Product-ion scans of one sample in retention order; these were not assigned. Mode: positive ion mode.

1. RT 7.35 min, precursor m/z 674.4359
m/z 101.0611/139 | 103.0777/111 | 117.0928/91 | 127.0775/80 | 129.0915/170 | 133.0861/999 | 146.0926/134 | 147.1035/348 | 160.1065/93 | 173.1197/197 | 177.1129/458 | 191.1264/375 | 199.0951/113 | 205.1418/199 | 211.1417/91 | 221.1395/121 | 229.1542/89 | 235.1557/165 | 244.1320/89 | 279.1791/157 | 284.1242/93 | 327.2020/83 | 404.2386/83 | 421.2427/78 | 449.2687/108 | 473.2706/85 | 567.3325/83 | 581.3491/111

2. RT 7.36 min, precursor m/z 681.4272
m/z 101.0604/136 | 124.0810/107 | 129.0894/205 | 133.0856/999 | 147.1006/323 | 151.0807/137 | 173.1211/200 | 175.0980/100 | 177.1105/586 | 180.1044/154 | 187.1088/114 | 191.1276/446 | 197.1246/114 | 199.0935/168 | 202.1169/221 | 205.1435/130 | 209.1261/104 | 221.1386/136 | 223.1300/107 | 229.1586/180 | 235.1526/283 | 249.1703/125 | 479.2773/128 | 523.3029/128 | 567.3335/110 | 611.3524/132 | 622.0286/147 | 679.3142/108

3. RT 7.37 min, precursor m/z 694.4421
m/z 103.0743/170 | 129.0914/184 | 131.0920/111 | 133.0874/999 | 147.1044/353 | 175.0943/121 | 177.1125/592 | 178.1157/137 | 180.1049/217 | 182.1220/123 | 187.1157/130 | 191.1278/462 | 199.0940/392 | 205.1396/182 | 211.1437/121 | 213.1091/133 | 221.1376/150 | 229.1511/338 | 244.1270/176 | 297.1949/177 | 327.2003/121 | 337.2150/124 | 343.1740/117 | 349.1863/121 | 390.1423/111 | 465.2661/130 | 523.3116/111 | 537.3146/195

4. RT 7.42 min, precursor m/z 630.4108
m/z 101.0599/137 | 129.0928/150 | 131.0728/102 | 133.0866/999 | 147.1009/444 | 152.0567/314 | 155.0968/111 | 173.1203/317 | 177.1114/587 | 182.1193/138 | 183.1471/104 | 191.1249/273 | 199.0943/232 | 211.1411/116 | 213.1113/115 | 221.1390/153 | 227.1026/113 | 229.1515/123 | 230.1120/244 | 235.1491/146 | 237.1759/94 | 244.1304/152 | 265.1624/103 | 289.1700/91 | 326.2051/102 | 391.2283/129 | 581.3475/117 | 611.3575/160

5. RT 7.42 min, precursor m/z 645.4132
m/z 103.0754/226 | 129.0909/109 | 131.0827/183 | 133.0867/999 | 138.0995/103 | 147.1012/584 | 175.0989/137 | 177.1126/991 | 189.0880/96 | 191.1270/247 | 197.1306/110 | 199.0943/108 | 205.1480/145 | 215.1316/123 | 219.1574/105 | 229.1561/145 | 235.1520/179 | 244.1270/98 | 279.1813/128 | 333.1672/113 | 335.2163/141 | 421.2422/145 | 449.2648/145 | 465.2641/121 | 479.2861/97 | 523.3082/113 | 553.3123/132 | 595.3701/102

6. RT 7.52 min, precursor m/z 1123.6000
m/z 227.1024/133 | 245.1144/75 | 295.1657/599 | 296.1690/85 | 314.1890/133 | 342.1796/121 | 344.1826/730 | 345.1873/129 | 392.2199/608 | 393.2225/151 | 454.2281/100 | 455.2710/87 | 472.2411/464 | 473.2416/115 | 486.2870/76 | 511.2907/314 | 512.2924/100 | 539.2856/999 | 540.2919/313 | 583.3257/542 | 584.3262/154 | 585.3173/98 | 624.3736/86 | 652.3728/708 | 653.3694/324 | 654.3858/88 | 780.4240/237 | 781.4343/197

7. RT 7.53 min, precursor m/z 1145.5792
m/z 148.0591/35 | 153.0574/36 | 189.0860/38 | 229.1583/54 | 244.1350/37 | 245.1078/64 | 326.2127/42 | 330.1435/39 | 344.1823/41 | 359.1402/33 | 360.1971/35 | 397.2440/40 | 472.2426/63 | 539.2820/36 | 540.2834/34 | 553.1802/34 | 591.2151/33 | 652.3724/73 | 656.3151/35 | 725.4045/38 | 734.3184/35 | 748.8819/35 | 781.4351/54 | 827.4257/40 | 1017.5036/38 | 1055.5576/36 | 1143.5493/47 | 1145.5847/999

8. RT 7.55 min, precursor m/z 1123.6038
m/z 227.1028/240 | 229.1598/128 | 247.1282/125 | 295.1642/647 | 314.1862/156 | 326.1671/104 | 344.1829/740 | 345.1838/145 | 392.2151/729 | 393.2213/191 | 437.1953/127 | 454.2363/163 | 472.2362/459 | 473.2459/111 | 486.2759/187 | 511.2852/285 | 539.2810/999 | 540.2881/438 | 583.3193/524 | 584.3262/303 | 585.3260/135 | 624.3691/140 | 652.3709/974 | 653.3671/386 | 654.3740/170 | 669.3932/112 | 780.4250/380 | 781.4282/210

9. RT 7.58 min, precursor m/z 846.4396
m/z 119.0859/481 | 120.0894/62 | 129.0555/21 | 135.0805/239 | 136.0842/26 | 147.0648/35 | 281.1385/164 | 282.1378/23 | 295.1207/21 | 415.2101/525 | 416.2153/114 | 437.1936/999 | 438.2021/38

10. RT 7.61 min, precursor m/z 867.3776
m/z 119.0877/38 | 133.0845/44 | 178.1090/36 | 198.1196/36 | 204.0899/41 | 211.1507/50 | 229.1531/100 | 244.1277/46 | 245.1123/85 | 247.1308/37 | 264.1837/40 | 274.0828/59 | 303.1512/42 | 327.2093/36 | 334.1417/36 | 340.1685/47 | 344.1888/49 | 394.1779/41 | 437.1890/314 | 438.1986/129 | 451.2305/45 | 453.1657/999 | 454.1716/241 | 455.1726/189 | 456.1736/76 | 583.3302/80 | 609.3145/39 | 688.4225/39

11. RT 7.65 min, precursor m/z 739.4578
m/z 129.1040/101 | 130.0834/70 | 176.0406/211 | 177.1139/97 | 191.1324/64 | 218.1502/123 | 219.0806/130 | 229.1563/171 | 242.1893/84 | 247.0745/999 | 248.0771/94 | 254.1523/79 | 258.1499/75 | 268.1661/66 | 272.1587/80 | 332.1665/444 | 333.1682/115 | 334.1710/70 | 360.1611/376 | 361.1573/154 | 365.2221/144 | 437.1950/442 | 438.1952/118 | 439.2077/67 | 459.2277/132 | 478.2948/69 | 706.4152/77 | 725.4991/70

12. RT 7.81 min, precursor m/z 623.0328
m/z 269.9386/42 | 287.9495/52 | 289.9438/71 | 290.9286/42 | 291.9405/33 | 311.9501/44 | 329.9583/42 | 331.9535/100 | 351.9611/81 | 352.9448/34 | 353.9553/38 | 373.9617/35 | 393.9712/206 | 395.9680/44 | 413.9784/165 | 415.9725/159 | 455.9881/175 | 457.9837/59 | 475.9942/216 | 477.9887/363 | 478.9888/45 | 540.0046/974 | 541.0071/105 | 542.0129/33 | 558.0163/298 | 559.0176/44 | 623.0308/999

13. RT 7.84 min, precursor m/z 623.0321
m/z 125.9913/36 | 289.9420/88 | 290.9259/46 | 291.9395/43 | 309.9536/36 | 311.9495/51 | 329.9598/46 | 331.9540/123 | 333.9504/37 | 351.9611/99 | 353.9584/57 | 373.9677/56 | 393.9720/256 | 395.9696/39 | 411.9820/34 | 413.9783/167 | 415.9728/164 | 416.9617/45 | 455.9893/221 | 457.9839/61 | 475.9957/286 | 477.9910/385 | 478.9906/40 | 540.0070/999 | 541.0074/128 | 558.0184/356 | 559.0193/42 | 623.0338/898

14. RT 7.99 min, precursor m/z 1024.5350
m/z 245.1134/877 | 295.1653/811 | 296.1635/212 | 314.1871/265 | 342.1791/123 | 355.1621/166 | 356.1487/131 | 373.1734/177 | 392.2166/702 | 393.2238/164 | 455.2680/127 | 472.2938/91 | 486.2676/129 | 511.2920/445 | 512.2925/110 | 539.2854/999 | 540.2897/458 | 541.2855/131 | 583.3198/549 | 584.3213/252 | 624.3592/90 | 652.3692/716 | 653.3748/347 | 654.3741/99 | 669.3913/97 | 780.4241/185 | 781.4333/195 | 827.4308/100

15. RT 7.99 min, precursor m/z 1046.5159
m/z 133.0826/18 | 186.0785/22 | 229.1606/33 | 244.1306/28 | 245.1170/28 | 284.1464/18 | 288.1161/26 | 295.1660/32 | 314.1855/17 | 326.1115/17 | 329.1100/17 | 344.1825/26 | 349.1145/19 | 373.1592/20 | 378.1029/18 | 394.2147/22 | 457.2812/25 | 512.2910/20 | 539.2587/18 | 584.3459/24 | 617.2111/24 | 647.3551/17 | 652.3745/19 | 666.2640/20 | 911.4161/18 | 917.4519/18 | 1001.1935/18 | 1046.5150/999

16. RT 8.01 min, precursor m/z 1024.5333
m/z 148.0618/65 | 209.0989/68 | 245.1132/724 | 295.1676/826 | 296.1693/113 | 314.1880/220 | 342.1794/219 | 355.1599/209 | 356.1443/124 | 373.1696/172 | 392.2196/590 | 393.2235/173 | 427.2743/72 | 455.2654/181 | 472.2997/78 | 486.2687/120 | 511.2941/421 | 512.2961/111 | 539.2855/999 | 540.2903/330 | 541.2857/76 | 583.3227/641 | 584.3277/130 | 585.3321/78 | 652.3718/496 | 653.3751/341 | 780.4262/187 | 781.4410/92

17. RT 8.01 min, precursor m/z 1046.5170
m/z 133.0969/19 | 155.1499/20 | 187.0575/17 | 215.1339/18 | 229.1562/18 | 245.1367/21 | 292.0948/17 | 294.1457/20 | 318.0234/21 | 326.2065/20 | 341.0411/24 | 345.2140/19 | 356.1636/20 | 381.1426/18 | 421.2485/19 | 440.2360/20 | 442.1958/17 | 525.2698/23 | 530.2442/18 | 540.2820/45 | 614.3442/18 | 788.3953/17 | 802.4107/22 | 849.4041/19 | 1046.5160/999

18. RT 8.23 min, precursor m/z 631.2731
m/z 116.0678/37 | 144.0782/37 | 146.0220/38 | 147.0769/74 | 170.0583/38 | 174.9706/52 | 183.0930/160 | 183.1441/65 | 184.0757/312 | 185.0798/37 | 195.0796/42 | 214.1092/45 | 218.0998/37 | 229.0975/999 | 230.0995/224 | 231.1094/93 | 240.0863/47 | 241.0874/55 | 241.1019/64 | 255.1479/44 | 258.1078/231 | 266.1956/61 | 305.1603/38 | 312.1420/48 | 356.1548/50 | 359.2262/50 | 440.2919/49 | 486.1939/44

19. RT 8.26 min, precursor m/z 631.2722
m/z 114.0877/36 | 120.0818/57 | 147.0729/46 | 156.0819/41 | 176.0609/45 | 183.0913/101 | 184.0751/196 | 185.0784/68 | 188.0736/42 | 195.0763/48 | 201.1216/38 | 211.1365/51 | 220.1555/38 | 223.0670/37 | 229.0972/999 | 229.1522/88 | 230.0967/133 | 231.1099/46 | 240.1005/47 | 241.0844/90 | 255.1446/51 | 258.1091/140 | 259.1091/35 | 283.1137/36 | 283.1492/65 | 328.1646/55 | 352.2466/35 | 358.1525/46

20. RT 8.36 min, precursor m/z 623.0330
m/z 247.9297/40 | 269.9349/45 | 287.9467/56 | 289.9436/65 | 291.9379/60 | 329.9592/51 | 331.9536/104 | 351.9598/88 | 353.9550/64 | 373.9603/43 | 391.9735/40 | 393.9694/239 | 395.9665/56 | 413.9771/150 | 415.9727/163 | 455.9854/220 | 457.9835/92 | 475.9937/235 | 477.9894/411 | 478.9824/50 | 540.0050/985 | 541.0063/150 | 558.0151/338 | 559.0140/45 | 623.0311/999

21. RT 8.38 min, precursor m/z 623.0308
m/z 204.9753/33 | 269.9386/42 | 287.9493/49 | 289.9456/59 | 290.9286/42 | 291.9403/34 | 311.9514/35 | 329.9626/34 | 331.9550/121 | 333.9513/42 | 351.9612/71 | 353.9545/34 | 373.9636/43 | 393.9722/211 | 413.9777/142 | 415.9714/150 | 455.9882/220 | 457.9852/63 | 475.9952/213 | 477.9898/360 | 478.9861/49 | 540.0060/999 | 541.0100/121 | 558.0170/293 | 559.0201/46 | 623.0304/870

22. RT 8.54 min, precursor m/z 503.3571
m/z 95.0882/25 | 99.0702/28 | 178.1084/26 | 188.0698/29 | 217.1453/28 | 225.0554/28 | 247.1853/32 | 290.1776/30 | 299.1317/25 | 357.1309/27 | 412.1087/26 | 457.2330/33 | 501.3026/122 | 503.3556/999

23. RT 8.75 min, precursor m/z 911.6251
m/z 132.9893/45 | 135.0810/65 | 169.0640/45 | 177.1376/57 | 179.0833/53 | 181.1652/43 | 217.1689/46 | 245.1184/63 | 322.1127/57 | 324.1527/48 | 351.1260/46 | 361.1474/48 | 414.0707/44 | 438.7700/43 | 446.1446/44 | 466.0559/43 | 512.2422/47 | 536.2427/47 | 547.1542/47 | 594.0578/45 | 619.2130/52 | 629.8143/52 | 631.2520/44 | 908.4374/49 | 909.6262/43 | 911.6303/999

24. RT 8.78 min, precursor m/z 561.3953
m/z 116.0710/33 | 132.1022/45 | 133.0899/43 | 141.0589/32 | 159.0379/33 | 165.1072/30 | 174.1266/36 | 181.0988/30 | 185.1267/32 | 188.0654/45 | 192.0494/30 | 199.1323/43 | 204.0753/54 | 216.0849/32 | 221.0866/36 | 224.1191/34 | 241.1111/40 | 244.1689/39 | 245.1306/34 | 263.1308/30 | 282.2764/41 | 287.1024/48 | 299.3069/30 | 310.3050/50 | 313.1255/29 | 327.3365/38 | 559.5206/42 | 561.3984/999

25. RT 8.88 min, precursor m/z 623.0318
m/z 125.9914/42 | 274.9344/35 | 287.9472/47 | 289.9438/63 | 290.9281/36 | 291.9405/47 | 311.9480/37 | 331.9552/123 | 349.9652/35 | 351.9595/76 | 353.9589/40 | 373.9632/45 | 393.9705/240 | 395.9662/53 | 413.9781/152 | 415.9736/142 | 455.9872/193 | 457.9842/55 | 475.9941/209 | 477.9878/413 | 478.9834/43 | 540.0048/999 | 541.0091/115 | 558.0164/345 | 559.0193/39 | 623.0308/940

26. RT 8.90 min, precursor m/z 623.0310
m/z 269.9364/41 | 287.9471/42 | 289.9430/67 | 290.9279/71 | 291.9410/35 | 309.9554/39 | 329.9580/42 | 331.9545/110 | 351.9618/98 | 353.9553/46 | 373.9631/49 | 393.9708/256 | 395.9670/43 | 413.9773/171 | 415.9712/150 | 416.9667/35 | 455.9868/206 | 457.9835/69 | 475.9953/211 | 477.9896/421 | 478.9869/57 | 540.0060/999 | 541.0084/126 | 558.0169/361 | 559.0187/52 | 623.0310/971

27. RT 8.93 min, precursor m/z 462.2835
m/z 116.0689/192 | 143.0314/140 | 143.0840/142 | 150.1318/154 | 158.0262/139 | 173.0765/135 | 181.1231/226 | 182.1228/211 | 206.1161/137 | 208.1322/910 | 209.1359/205 | 217.1186/144 | 223.0599/167 | 226.0266/184 | 226.1428/367 | 227.0218/266 | 228.1331/169 | 229.1514/175 | 231.1034/205 | 260.0329/165 | 280.1545/137 | 290.1378/338 | 291.2357/186 | 350.1570/158 | 377.1937/137 | 402.2627/279 | 418.1820/171 | 462.2780/999

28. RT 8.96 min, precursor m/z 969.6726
m/z 116.0782/56 | 148.9795/50 | 187.1032/56 | 229.1487/72 | 357.2166/47 | 357.2538/44 | 373.3185/48 | 420.2198/50 | 424.2534/40 | 485.1188/48 | 650.3416/43 | 676.1487/42 | 969.6685/999

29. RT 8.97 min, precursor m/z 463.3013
m/z 110.0760/43 | 112.1082/59 | 128.0670/47 | 135.0768/42 | 151.0555/47 | 156.1089/54 | 158.0638/52 | 177.0846/53 | 181.1204/64 | 185.0689/50 | 199.0982/42 | 208.1352/55 | 226.1407/71 | 229.0072/48 | 252.1713/42 | 255.0833/45 | 293.1234/44 | 334.1210/45 | 337.1663/63 | 350.1472/80 | 362.2112/43 | 402.2560/86 | 403.2028/47 | 418.1876/96 | 463.3022/999

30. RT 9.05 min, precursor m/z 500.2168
m/z 132.1039/108 | 134.0711/52 | 171.0560/71 | 174.9709/58 | 186.1247/55 | 190.0877/54 | 215.0622/52 | 229.0446/67 | 254.1112/67 | 257.0528/76 | 261.0699/142 | 269.1072/58 | 288.1787/54 | 299.2083/54 | 303.1004/61 | 369.1232/999 | 370.1331/117 | 461.2674/54

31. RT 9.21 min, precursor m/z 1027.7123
m/z 146.1274/57 | 169.1008/61 | 233.1784/57 | 244.1344/56 | 257.0339/71 | 285.1343/51 | 327.2521/51 | 493.3852/47 | 545.3947/52 | 583.3304/49 | 653.4207/46 | 655.4069/52 | 779.3994/54 | 827.4257/46 | 828.4409/51 | 1027.7058/999

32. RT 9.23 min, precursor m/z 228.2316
m/z 107.0617/39 | 109.1080/29 | 116.0575/50 | 124.0930/32 | 130.1241/47 | 148.0871/88 | 168.0894/29 | 172.0911/37 | 181.0964/38 | 182.0858/31 | 182.1045/31 | 183.0926/999 | 184.0730/42 | 184.0968/106 | 189.1122/48 | 200.0878/39 | 214.1138/59 | 228.2313/369

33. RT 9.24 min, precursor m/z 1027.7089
m/z 210.0766/53 | 525.2316/46 | 633.1763/44 | 828.4445/54 | 897.2750/55 | 1025.7017/52 | 1027.7178/999

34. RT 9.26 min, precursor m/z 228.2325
m/z 102.0906/39 | 107.0581/33 | 111.0416/33 | 115.0579/59 | 116.1073/46 | 119.0615/34 | 124.0886/181 | 148.0832/180 | 155.1604/36 | 159.0894/33 | 162.0657/33 | 168.1113/36 | 182.0861/53 | 183.0652/47 | 183.0919/999 | 184.0949/133 | 184.2016/33 | 188.0893/33 | 189.1121/78 | 201.1050/33 | 210.0835/37 | 228.2314/309

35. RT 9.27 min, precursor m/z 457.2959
m/z 107.0841/39 | 125.0944/39 | 136.0605/45 | 142.1217/41 | 153.0598/51 | 165.0881/107 | 169.0464/42 | 172.0067/50 | 181.1178/51 | 183.0881/48 | 197.0805/46 | 199.0957/96 | 213.0644/52 | 245.1395/43 | 254.1725/42 | 273.2220/42 | 282.0820/46 | 291.1298/39 | 294.1861/47 | 296.0716/42 | 299.2083/39 | 343.1975/40 | 389.2638/39 | 411.1914/43 | 457.2949/999

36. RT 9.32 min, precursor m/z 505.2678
m/z 123.1191/93 | 124.1117/276 | 125.0850/33 | 136.0521/999 | 137.0818/36 | 138.0517/384 | 146.0601/33 | 148.0774/36 | 162.0697/78 | 164.0661/42 | 172.0664/34 | 180.1008/54 | 197.1462/33 | 199.0545/46 | 218.1321/45 | 234.1453/33 | 275.1003/35 | 290.0659/55 | 294.1733/59 | 310.1410/34 | 336.1836/37 | 460.2098/36 | 461.2751/78 | 463.2729/36 | 485.3196/71 | 486.3133/66 | 487.3170/34 | 503.3021/61

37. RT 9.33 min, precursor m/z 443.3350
m/z 110.1139/16 | 120.0855/21 | 131.0842/30 | 132.1057/25 | 133.0691/16 | 135.1156/18 | 140.1062/16 | 143.0830/17 | 146.0587/16 | 149.0287/21 | 152.1139/17 | 167.0607/28 | 169.0842/16 | 173.1280/17 | 185.0684/38 | 213.0640/23 | 229.0611/21 | 233.1632/16 | 241.1378/18 | 256.1704/16 | 266.1300/89 | 272.0914/16 | 292.1094/36 | 298.0891/17 | 310.1198/114 | 311.1134/18 | 382.2340/16 | 443.3349/999

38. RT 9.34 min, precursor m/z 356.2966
m/z 96.9964/511 | 111.0655/257 | 133.0671/377 | 137.0631/398 | 143.0905/331 | 149.0622/999 | 151.0783/337 | 169.0986/291 | 196.0018/254 | 213.1083/240 | 215.1894/247 | 227.0437/254 | 239.0827/234 | 243.1452/227 | 265.1923/261 | 279.2419/224 | 293.1491/304 | 302.7190/230 | 354.1752/234

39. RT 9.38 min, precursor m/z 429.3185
m/z 95.0839/49 | 107.0847/42 | 109.0988/82 | 125.0674/36 | 137.0721/54 | 142.0743/29 | 147.1150/53 | 160.0472/44 | 162.1053/31 | 167.1050/33 | 169.1553/29 | 171.0095/57 | 178.1103/33 | 187.1557/28 | 190.1708/29 | 229.0544/32 | 231.0795/31 | 235.2407/30 | 254.0881/31 | 255.0668/36 | 310.3080/30 | 315.1130/31 | 336.3307/44 | 387.2013/47 | 427.2462/105 | 429.3210/999

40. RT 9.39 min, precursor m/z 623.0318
m/z 125.9908/40 | 269.9352/48 | 287.9460/34 | 289.9420/71 | 290.9283/40 | 291.9388/47 | 331.9541/116 | 333.9498/47 | 349.9639/36 | 351.9594/95 | 353.9539/41 | 373.9632/37 | 393.9707/245 | 395.9689/46 | 413.9751/131 | 415.9720/134 | 455.9863/194 | 457.9823/57 | 475.9933/198 | 477.9876/361 | 478.9818/41 | 540.0059/955 | 541.0076/126 | 558.0155/293 | 559.0168/39 | 623.0314/999

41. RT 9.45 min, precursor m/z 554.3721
m/z 117.0911/94 | 175.1339/78 | 225.0397/48 | 225.1220/62 | 233.1783/87 | 234.1864/60 | 245.1232/52 | 246.1172/53 | 283.2623/42 | 297.2952/47 | 299.3024/44 | 328.1039/49 | 331.2039/86 | 340.1865/45 | 349.2286/45 | 355.0729/56 | 356.0713/53 | 389.2458/180 | 390.2494/81 | 447.2948/194 | 448.2977/60 | 497.2814/82 | 503.3161/46 | 505.3258/131 | 550.4597/56 | 551.3492/48 | 551.6289/167 | 554.3730/999

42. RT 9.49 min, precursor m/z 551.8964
m/z 119.0886/666 | 136.0833/326 | 157.1265/274 | 175.1328/999 | 177.0877/277 | 213.1036/264 | 223.0639/610 | 233.0792/277 | 233.1771/534 | 245.1119/381 | 268.2718/277 | 282.2803/548 | 296.2993/274 | 313.1938/936 | 313.2921/423 | 331.2056/413 | 355.0669/350 | 364.1738/461 | 389.2503/701 | 390.2430/305 | 445.2712/281 | 447.2920/669 | 448.2935/368 | 462.2702/361 | 497.2515/364 | 505.3393/597 | 549.3326/676 | 550.2573/423

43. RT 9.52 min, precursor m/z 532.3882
m/z 118.0887/84 | 123.0472/76 | 156.0873/76 | 157.1257/89 | 169.0968/81 | 179.0950/86 | 181.1269/72 | 188.0774/75 | 203.1001/91 | 214.9951/79 | 226.0969/114 | 229.1530/205 | 230.1621/117 | 233.1756/137 | 244.9749/78 | 256.2625/76 | 258.0732/72 | 288.1544/79 | 320.2331/73 | 341.0524/79 | 376.2349/78 | 419.2043/78 | 422.2075/86 | 461.2769/108 | 489.2711/229 | 490.2711/84 | 529.3167/101 | 532.3877/999

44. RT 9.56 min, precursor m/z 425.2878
m/z 95.0920/21 | 110.1010/23 | 112.0807/25 | 121.1078/25 | 124.0819/35 | 126.0988/21 | 144.0046/20 | 166.1177/22 | 172.0085/40 | 192.9808/22 | 198.9934/21 | 201.1235/20 | 221.9965/22 | 225.1617/22 | 228.9921/24 | 264.1335/24 | 265.0784/36 | 266.0794/31 | 280.1545/20 | 281.0710/22 | 282.1632/20 | 291.1792/24 | 294.1659/25 | 296.2981/21 | 297.1834/26 | 301.1413/33 | 324.3260/168 | 425.2902/999

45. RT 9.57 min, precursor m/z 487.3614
m/z 128.0770/22 | 134.0308/25 | 147.0811/22 | 167.1152/27 | 200.1443/21 | 201.0848/22 | 206.1147/24 | 211.1501/28 | 213.0560/21 | 248.9865/44 | 253.1170/22 | 284.1462/22 | 293.0985/28 | 405.2870/24 | 426.3560/22 | 444.3508/50 | 445.3542/45 | 484.1875/27 | 485.3542/24 | 487.3614/999

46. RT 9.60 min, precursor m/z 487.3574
m/z 109.1021/29 | 120.0712/38 | 130.0614/28 | 137.0800/28 | 162.0814/30 | 166.0917/30 | 191.0634/31 | 211.1062/39 | 213.0780/26 | 225.1165/45 | 227.0209/27 | 227.0464/29 | 227.0805/28 | 233.0001/39 | 261.2655/32 | 417.1405/27 | 444.3495/116 | 445.3595/38 | 450.3337/26 | 485.3402/69 | 487.3612/999

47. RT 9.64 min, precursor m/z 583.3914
m/z 117.0891/83 | 132.9910/66 | 186.1285/64 | 205.1407/63 | 223.1509/70 | 244.1243/69 | 269.1511/72 | 289.1957/74 | 307.1994/94 | 313.1976/125 | 335.1942/76 | 367.2253/75 | 368.2328/79 | 381.2758/64 | 385.2292/107 | 389.2643/100 | 409.2803/94 | 421.2572/318 | 427.2481/85 | 447.2892/93 | 448.2955/66 | 487.3186/62 | 497.3573/79 | 521.4104/66 | 558.0175/230 | 581.3088/64 | 581.4155/73 | 583.3948/999

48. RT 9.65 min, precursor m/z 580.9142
m/z 115.0773/197 | 117.0895/745 | 175.1325/999 | 177.1397/248 | 233.1756/373 | 255.1576/207 | 269.1423/193 | 280.2667/195 | 299.0695/415 | 307.1993/260 | 313.2050/296 | 325.2088/273 | 326.2120/239 | 331.2005/214 | 336.1987/190 | 368.2307/191 | 371.2458/275 | 389.2486/539 | 390.2519/262 | 406.2505/201 | 410.2623/229 | 429.2741/243 | 437.3335/197 | 447.2937/851 | 448.2942/201 | 497.3548/442 | 521.3985/328 | 579.3514/216

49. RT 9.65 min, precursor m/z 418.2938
m/z 100.0374/61 | 116.0353/73 | 123.0426/53 | 141.0903/48 | 158.9800/58 | 165.0547/51 | 166.0940/48 | 166.1223/48 | 171.1431/71 | 179.0655/59 | 194.1268/56 | 221.0602/52 | 230.1474/68 | 235.1270/95 | 249.1770/65 | 274.0887/65 | 279.1757/102 | 285.0789/53 | 291.1716/128 | 293.2101/55 | 306.1685/172 | 321.1392/51 | 336.2232/75 | 352.1980/52 | 374.3068/135 | 381.2890/175 | 383.2913/60 | 418.2979/999

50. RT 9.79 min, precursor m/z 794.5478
m/z 95.0859/44 | 104.0691/35 | 131.1151/43 | 132.1020/297 | 136.0611/115 | 187.1079/32 | 211.1436/43 | 271.2363/29 | 309.1417/33 | 358.1523/34 | 367.0521/29 | 378.1931/32 | 409.2466/30 | 439.2047/146 | 495.2634/730 | 496.2713/133 | 497.2632/33 | 523.3517/29 | 551.3246/907 | 552.3354/385 | 553.3373/51 | 607.3896/999 | 608.3904/556 | 609.3957/136 | 610.3958/37 | 663.4515/767 | 664.4612/259 | 665.4564/54

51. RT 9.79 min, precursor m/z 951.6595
m/z 158.1227/23 | 159.1185/25 | 173.0764/24 | 244.1177/24 | 264.0750/24 | 283.1326/27 | 292.1179/39 | 292.2017/37 | 294.2181/24 | 299.2630/24 | 591.1956/27 | 685.4407/26 | 951.6597/999

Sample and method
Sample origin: Staphylococcus aureus
Instrument: maXis
Study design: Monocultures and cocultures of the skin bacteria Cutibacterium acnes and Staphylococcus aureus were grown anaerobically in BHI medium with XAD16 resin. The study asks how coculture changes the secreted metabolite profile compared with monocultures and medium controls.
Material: culture XAD16 extract
Method: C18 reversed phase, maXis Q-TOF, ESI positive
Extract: methanol-water (4:1)
Setting: anaerobic
Treatment: monoculture
Strain: JE2
Medium: BHI with XAD16
Dataset: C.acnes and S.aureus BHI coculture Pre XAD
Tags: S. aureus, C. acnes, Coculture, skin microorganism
